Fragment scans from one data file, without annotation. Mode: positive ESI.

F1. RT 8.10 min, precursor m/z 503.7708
| m/z | rel. int. |
|---|---|
| 503.7708 | 100 |

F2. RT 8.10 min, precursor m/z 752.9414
| m/z | rel. int. |
|---|---|
| 211.0864 | 100 |
| 212.0897 | 16 |

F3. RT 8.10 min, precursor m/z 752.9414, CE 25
| m/z | rel. int. |
|---|---|
| 126.0549 | 4 |
| 263.1384 | 29 |
| 360.1909 | 100 |
| 361.1940 | 12 |
| 459.2592 | 5 |

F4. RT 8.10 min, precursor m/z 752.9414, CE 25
| m/z | rel. int. |
|---|---|
| 126.0549 | 4 |
| 183.1489 | 4 |
| 195.1125 | 3 |
| 211.1438 | 3 |
| 229.1542 | 3 |
| 263.1385 | 36 |
| 264.1419 | 3 |
| 308.1961 | 3 |
| 360.1910 | 100 |
| 361.1942 | 12 |
| 459.2592 | 5 |
| 638.3497 | 3 |

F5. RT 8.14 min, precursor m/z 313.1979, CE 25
| m/z | rel. int. |
|---|---|
| 271.1510 | 6 |
| 313.1980 | 100 |

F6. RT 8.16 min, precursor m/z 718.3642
| m/z | rel. int. |
|---|---|
| 158.1537 | 8 |
| 192.1380 | 7 |
| 274.1644 | 6 |
| 274.2735 | 84 |
| 275.2769 | 14 |
| 291.2160 | 49 |
| 292.2195 | 8 |
| 313.1979 | 53 |
| 314.2014 | 8 |
| 318.2996 | 8 |
| 387.6647 | 6 |
| 432.2377 | 5 |
| 460.2674 | 9 |
| 464.3000 | 15 |
| 478.2790 | 8 |
| 518.2717 | 10 |
| 535.2373 | 8 |
| 536.2850 | 7 |
| 557.2196 | 23 |
| 558.2231 | 6 |
| 641.3647 | 6 |
| 718.3644 | 100 |

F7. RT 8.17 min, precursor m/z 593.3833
| m/z | rel. int. |
|---|---|
| 593.3834 | 100 |

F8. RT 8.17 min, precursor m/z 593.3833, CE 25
| m/z | rel. int. |
|---|---|
| 86.0968 | 5 |
| 130.0496 | 4 |
| 147.0761 | 20 |
| 183.1487 | 9 |
| 211.1436 | 17 |
| 227.1018 | 5 |
| 229.1539 | 4 |
| 244.1286 | 100 |
| 245.1319 | 8 |
| 310.2115 | 9 |
| 324.2279 | 3 |
| 421.2791 | 3 |
| 520.3485 | 4 |

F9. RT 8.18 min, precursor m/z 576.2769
| m/z | rel. int. |
|---|---|
| 432.2373 | 100 |
| 433.2406 | 32 |

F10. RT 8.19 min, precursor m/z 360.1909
| m/z | rel. int. |
|---|---|
| 286.1432 | 100 |
| 287.1466 | 18 |

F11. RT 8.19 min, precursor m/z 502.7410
| m/z | rel. int. |
|---|---|
| 286.1432 | 100 |
| 287.1466 | 18 |
| 355.2008 | 8 |
| 359.1956 | 8 |
| 360.1909 | 24 |
| 361.1943 | 5 |
| 483.7676 | 68 |
| 484.7707 | 12 |
| 494.7583 | 18 |

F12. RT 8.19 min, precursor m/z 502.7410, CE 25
| m/z | rel. int. |
|---|---|
| 70.0657 | 16 |
| 120.0807 | 21 |
| 121.0840 | 1 |
| 263.1381 | 1 |
| 287.1382 | 3 |
| 323.1671 | 3 |
| 349.6623 | 2 |
| 358.6675 | 4 |
| 359.1692 | 2 |
| 371.6754 | 2 |
| 372.1759 | 1 |
| 380.6796 | 2 |
| 384.1917 | 1 |
| 407.1949 | 5 |
| 407.6961 | 2 |
| 420.2036 | 2 |
| 429.2068 | 7 |
| 429.7079 | 2 |
| 474.2004 | 3 |
| 480.7252 | 1 |
| 494.2361 | 1 |
| 502.7408 | 100 |

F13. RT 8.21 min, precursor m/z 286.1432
| m/z | rel. int. |
|---|---|
| 170.1537 | 100 |

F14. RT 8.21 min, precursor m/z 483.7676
| m/z | rel. int. |
|---|---|
| 170.1537 | 9 |
| 286.1432 | 100 |
| 287.1466 | 18 |
| 355.2008 | 8 |
| 359.1956 | 8 |
| 360.1909 | 24 |
| 361.1943 | 5 |

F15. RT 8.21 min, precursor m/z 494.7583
| m/z | rel. int. |
|---|---|
| 286.1432 | 100 |
| 287.1466 | 18 |
| 355.2008 | 8 |
| 359.1956 | 8 |
| 360.1909 | 24 |
| 361.1943 | 5 |
| 483.7676 | 68 |
| 484.7707 | 12 |

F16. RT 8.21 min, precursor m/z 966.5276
| m/z | rel. int. |
|---|---|
| 286.1432 | 100 |
| 287.1466 | 18 |
| 355.2008 | 8 |
| 359.1956 | 8 |
| 360.1909 | 24 |
| 361.1943 | 5 |
| 483.7676 | 68 |
| 484.7707 | 12 |
| 494.7583 | 18 |
| 502.7410 | 23 |
| 503.2422 | 11 |

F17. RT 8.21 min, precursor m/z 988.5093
| m/z | rel. int. |
|---|---|
| 286.1432 | 32 |
| 287.1466 | 6 |
| 360.1909 | 8 |
| 483.7676 | 21 |
| 484.7707 | 4 |
| 494.7583 | 6 |
| 502.7410 | 7 |
| 503.2422 | 3 |
| 966.5276 | 100 |
| 967.5305 | 53 |
| 968.5328 | 16 |
| 969.5358 | 4 |

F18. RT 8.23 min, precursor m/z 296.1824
| m/z | rel. int. |
|---|---|
| 274.2007 | 100 |
| 275.2040 | 17 |
| 276.1800 | 59 |
| 277.1833 | 8 |

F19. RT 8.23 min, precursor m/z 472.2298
| m/z | rel. int. |
|---|---|
| 432.2373 | 100 |
| 433.2406 | 32 |

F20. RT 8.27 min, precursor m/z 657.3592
| m/z | rel. int. |
|---|---|
| 381.1508 | 17 |
| 382.1536 | 100 |
| 383.1564 | 23 |

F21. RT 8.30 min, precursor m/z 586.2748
| m/z | rel. int. |
|---|---|
| 571.3369 | 100 |
| 572.3399 | 36 |

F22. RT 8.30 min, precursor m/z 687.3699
| m/z | rel. int. |
|---|---|
| 309.2052 | 7 |
| 408.2734 | 8 |
| 430.2554 | 9 |
| 434.2528 | 4 |
| 586.2748 | 100 |
| 587.2781 | 34 |
| 588.2806 | 8 |
| 626.2672 | 34 |
| 627.2703 | 12 |

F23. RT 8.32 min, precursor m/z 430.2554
| m/z | rel. int. |
|---|---|
| 408.2732 | 100 |
| 409.2767 | 29 |

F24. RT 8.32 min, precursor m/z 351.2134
| m/z | rel. int. |
|---|---|
| 291.2155 | 16 |
| 293.2104 | 100 |
| 294.2143 | 17 |

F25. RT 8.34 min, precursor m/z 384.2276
| m/z | rel. int. |
|---|---|
| 384.2275 | 100 |

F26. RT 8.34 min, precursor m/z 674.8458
| m/z | rel. int. |
|---|---|
| 674.8464 | 100 |

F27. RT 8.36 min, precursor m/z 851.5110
| m/z | rel. int. |
|---|---|
| 274.2734 | 100 |
| 275.2769 | 18 |

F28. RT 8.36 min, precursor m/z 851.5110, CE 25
| m/z | rel. int. |
|---|---|
| 70.0657 | 1 |
| 391.2437 | 1 |
| 453.2447 | 7 |
| 479.2611 | 1 |
| 497.2708 | 7 |
| 509.3080 | 1 |
| 671.4091 | 1 |
| 689.4195 | 1 |
| 715.4356 | 1 |
| 733.4493 | 1 |
| 735.4727 | 1 |
| 753.4902 | 2 |
| 771.5005 | 3 |
| 789.5101 | 4 |
| 797.4788 | 1 |
| 815.4887 | 5 |
| 833.4997 | 13 |
| 851.5103 | 100 |

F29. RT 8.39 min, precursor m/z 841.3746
| m/z | rel. int. |
|---|---|
| 318.2996 | 36 |
| 319.3032 | 7 |
| 412.1859 | 34 |
| 413.1890 | 4 |
| 420.2737 | 19 |
| 421.2774 | 5 |
| 425.3100 | 60 |
| 426.3135 | 16 |
| 442.3369 | 13 |
| 447.2920 | 100 |
| 448.2955 | 29 |
| 449.2971 | 5 |

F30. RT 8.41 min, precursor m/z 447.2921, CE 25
| m/z | rel. int. |
|---|---|
| 70.0656 | 1 |
| 447.2920 | 100 |

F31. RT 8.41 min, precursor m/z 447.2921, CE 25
| m/z | rel. int. |
|---|---|
| 447.2919 | 100 |

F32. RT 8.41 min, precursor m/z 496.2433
| m/z | rel. int. |
|---|---|
| 228.1954 | 39 |
| 229.1992 | 5 |
| 318.2997 | 31 |
| 319.3039 | 7 |
| 425.3102 | 43 |
| 426.3127 | 10 |
| 440.2538 | 27 |
| 441.2562 | 8 |
| 447.2922 | 100 |
| 448.2952 | 22 |

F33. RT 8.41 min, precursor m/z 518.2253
| m/z | rel. int. |
|---|---|
| 447.2922 | 4 |
| 496.2433 | 100 |
| 497.2464 | 34 |
| 498.2492 | 7 |
| 518.2252 | 6 |

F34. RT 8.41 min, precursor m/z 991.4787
| m/z | rel. int. |
|---|---|
| 447.2922 | 4 |
| 496.2433 | 100 |
| 497.2464 | 34 |
| 498.2492 | 7 |
| 518.2253 | 6 |

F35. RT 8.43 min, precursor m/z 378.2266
| m/z | rel. int. |
|---|---|
| 378.2266 | 100 |

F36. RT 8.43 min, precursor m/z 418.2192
| m/z | rel. int. |
|---|---|
| 418.2191 | 100 |

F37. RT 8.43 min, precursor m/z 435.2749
| m/z | rel. int. |
|---|---|
| 417.2638 | 100 |
| 418.2620 | 33 |

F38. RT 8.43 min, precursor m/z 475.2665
| m/z | rel. int. |
|---|---|
| 417.2638 | 34 |
| 418.2620 | 11 |
| 435.2749 | 100 |
| 436.2767 | 37 |
| 437.2801 | 7 |

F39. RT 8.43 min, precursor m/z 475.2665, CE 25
| m/z | rel. int. |
|---|---|
| 331.1881 | 4 |
| 369.2387 | 2 |
| 387.2504 | 1 |
| 395.2577 | 1 |
| 443.2266 | 1 |
| 457.2555 | 6 |
| 475.2657 | 100 |

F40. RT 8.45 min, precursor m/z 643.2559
| m/z | rel. int. |
|---|---|
| 492.2586 | 44 |
| 493.2607 | 19 |
| 494.2666 | 5 |
| 621.2738 | 100 |
| 622.2770 | 45 |
| 623.2783 | 9 |

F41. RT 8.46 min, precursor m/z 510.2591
| m/z | rel. int. |
|---|---|
| 510.2590 | 100 |

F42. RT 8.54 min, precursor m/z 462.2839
| m/z | rel. int. |
|---|---|
| 382.2580 | 10 |
| 431.1904 | 100 |
| 432.1938 | 23 |
| 433.1959 | 5 |
| 448.2169 | 19 |
| 449.2206 | 4 |
| 453.1721 | 62 |
| 454.1754 | 15 |
| 455.1776 | 3 |

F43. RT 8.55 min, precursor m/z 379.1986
| m/z | rel. int. |
|---|---|
| 268.1328 | 100 |
| 269.1362 | 19 |

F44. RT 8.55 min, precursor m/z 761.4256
| m/z | rel. int. |
|---|---|
| 290.2684 | 34 |
| 291.2718 | 6 |
| 431.2613 | 13 |
| 436.2589 | 69 |
| 437.2622 | 24 |
| 438.2639 | 4 |
| 440.2537 | 35 |
| 441.2562 | 7 |
| 528.2698 | 100 |
| 529.2731 | 30 |
| 530.2756 | 4 |
| 550.2520 | 38 |
| 551.2549 | 14 |
| 552.2548 | 3 |

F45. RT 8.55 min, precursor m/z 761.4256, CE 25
| m/z | rel. int. |
|---|---|
| 167.0926 | 3 |
| 195.0872 | 6 |
| 217.1331 | 5 |
| 229.1543 | 21 |
| 250.1182 | 6 |
| 252.1088 | 3 |
| 263.1385 | 34 |
| 360.1910 | 100 |
| 361.1940 | 14 |
| 369.1917 | 5 |
| 459.2592 | 5 |
| 581.8347 | 4 |
| 667.3546 | 10 |
| 724.3756 | 3 |
| 761.4146 | 4 |

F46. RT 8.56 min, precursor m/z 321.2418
| m/z | rel. int. |
|---|---|
| 303.2313 | 100 |
| 304.2347 | 17 |

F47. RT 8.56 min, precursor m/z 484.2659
| m/z | rel. int. |
|---|---|
| 303.2313 | 5 |
| 321.2418 | 6 |
| 382.2580 | 16 |
| 383.2616 | 4 |
| 448.2169 | 30 |
| 449.2206 | 7 |
| 453.1721 | 100 |
| 454.1754 | 24 |
| 455.1776 | 5 |
| 462.2839 | 86 |
| 463.2863 | 29 |
| 464.2906 | 6 |

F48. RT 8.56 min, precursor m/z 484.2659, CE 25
| m/z | rel. int. |
|---|---|
| 53.8076 | 5 |
| 67.4543 | 1 |
| 329.2079 | 11 |
| 484.2660 | 100 |

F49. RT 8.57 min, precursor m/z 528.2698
| m/z | rel. int. |
|---|---|
| 268.1328 | 100 |
| 269.1362 | 19 |
| 379.1986 | 15 |
| 380.2017 | 3 |
| 526.2544 | 19 |

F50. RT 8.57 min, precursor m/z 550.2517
| m/z | rel. int. |
|---|---|
| 268.1328 | 100 |
| 269.1362 | 19 |
| 379.1986 | 15 |
| 380.2017 | 3 |
| 431.2613 | 8 |
| 436.2589 | 41 |
| 437.2622 | 14 |
| 440.2537 | 21 |
| 441.2562 | 4 |
| 526.2544 | 19 |
| 527.2571 | 5 |
| 528.2698 | 60 |
| 529.2731 | 18 |

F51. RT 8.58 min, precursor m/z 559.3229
| m/z | rel. int. |
|---|---|
| 303.2313 | 75 |
| 304.2347 | 12 |
| 321.2418 | 100 |
| 322.2453 | 24 |

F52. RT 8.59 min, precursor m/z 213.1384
| m/z | rel. int. |
|---|---|
| 211.1439 | 29 |
| 213.1384 | 100 |

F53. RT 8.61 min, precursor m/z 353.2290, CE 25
| m/z | rel. int. |
|---|---|
| 67.7420 | 1 |
| 353.2292 | 100 |

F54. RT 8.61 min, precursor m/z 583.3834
| m/z | rel. int. |
|---|---|
| 353.2291 | 100 |
| 354.2325 | 20 |
| 507.2921 | 54 |
| 508.2910 | 79 |
| 509.2922 | 20 |
| 510.2978 | 5 |

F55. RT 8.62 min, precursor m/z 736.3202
| m/z | rel. int. |
|---|---|
| 256.9875 | 100 |
| 257.9906 | 10 |
| 258.9844 | 64 |
| 260.9814 | 9 |

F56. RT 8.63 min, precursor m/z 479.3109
| m/z | rel. int. |
|---|---|
| 361.2325 | 100 |
| 362.2359 | 20 |

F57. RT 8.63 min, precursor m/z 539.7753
| m/z | rel. int. |
|---|---|
| 353.2291 | 100 |
| 354.2325 | 20 |
| 479.3109 | 77 |
| 480.3158 | 21 |
| 481.3162 | 10 |
| 482.3189 | 3 |

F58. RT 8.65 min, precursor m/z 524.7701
| m/z | rel. int. |
|---|---|
| 524.7702 | 100 |

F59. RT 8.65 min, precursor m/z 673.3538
| m/z | rel. int. |
|---|---|
| 673.3538 | 100 |

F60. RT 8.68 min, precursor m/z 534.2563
| m/z | rel. int. |
|---|---|
| 494.2637 | 97 |
| 495.2669 | 35 |
| 496.2716 | 5 |
| 498.2577 | 8 |
| 512.2743 | 100 |
| 513.2774 | 35 |
| 514.2811 | 6 |

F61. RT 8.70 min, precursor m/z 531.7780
| m/z | rel. int. |
|---|---|
| 254.1742 | 73 |
| 255.1780 | 11 |
| 364.1857 | 100 |
| 365.1888 | 18 |
| 405.1942 | 84 |
| 406.1977 | 12 |

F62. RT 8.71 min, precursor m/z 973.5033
| m/z | rel. int. |
|---|---|
| 450.2378 | 10 |
| 451.2411 | 3 |
| 494.2637 | 97 |
| 495.2669 | 35 |
| 496.2716 | 5 |
| 498.2577 | 8 |
| 512.2743 | 100 |
| 513.2774 | 35 |
| 514.2811 | 6 |

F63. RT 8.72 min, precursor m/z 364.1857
| m/z | rel. int. |
|---|---|
| 254.1742 | 100 |
| 255.1780 | 15 |
